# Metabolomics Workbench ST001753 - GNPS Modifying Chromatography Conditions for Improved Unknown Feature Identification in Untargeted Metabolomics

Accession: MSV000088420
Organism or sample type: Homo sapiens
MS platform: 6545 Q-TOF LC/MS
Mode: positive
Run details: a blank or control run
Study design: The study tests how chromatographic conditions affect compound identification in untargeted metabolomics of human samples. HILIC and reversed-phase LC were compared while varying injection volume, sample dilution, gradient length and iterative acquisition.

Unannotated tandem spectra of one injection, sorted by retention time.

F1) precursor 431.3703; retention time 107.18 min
45.0427 6
46.0629 11
47.0687 13
161.0777 17
161.1384 1
162.0600 5
179.0850 11
179.1255 1
179.1502 1
197.0592 2
256.1224 5
305.1868 1
305.2292 16
305.2842 1
322.3093 5
339.3422 3
431.3712 100

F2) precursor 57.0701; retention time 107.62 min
55.9337 100
55.9646 7

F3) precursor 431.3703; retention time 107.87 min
92.0554 3
131.0867 4
133.0862 4
152.1482 3
161.0783 13
165.1625 1
207.0956 3
281.1519 2
305.1921 2
305.2283 11
305.7827 1
305.8973 1
309.3224 1
431.3698 100

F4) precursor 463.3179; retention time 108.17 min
45.0439 39
59.0605 18
85.0959 36
111.0435 32
111.0860 3
150.1329 28
239.1623 57
337.3144 4
383.3132 27
446.3422 26
463.3137 100

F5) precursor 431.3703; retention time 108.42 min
100.0725 3
141.0486 9
141.0727 1
141.0895 1
161.0783 11
210.0365 9
210.0868 1
305.2291 21
312.2922 3
313.2376 1
321.2990 2
334.1251 1
339.3439 3
340.3402 6
373.0952 4
388.0948 6
431.3715 100

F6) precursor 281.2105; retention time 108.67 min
41.0401 5
43.0562 67
57.0717 100
69.0720 3
71.0872 100
81.0712 73
85.1026 28
109.0665 29
127.0773 15
155.0725 9

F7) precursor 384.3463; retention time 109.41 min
43.0549 31
55.0548 24
57.0690 54
69.0709 56
71.0860 38
81.0699 59
85.1010 39
93.0713 35
97.1021 59
100.0772 31
165.1635 51
169.0915 24
177.1620 28
254.2491 63
303.3033 44
321.3152 91
338.3431 100
384.3438 53

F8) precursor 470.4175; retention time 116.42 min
45.0461 27
46.0665 100
55.0542 3
71.0864 10
85.1037 6
127.1466 4
155.0720 11

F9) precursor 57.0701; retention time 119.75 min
41.0395 100
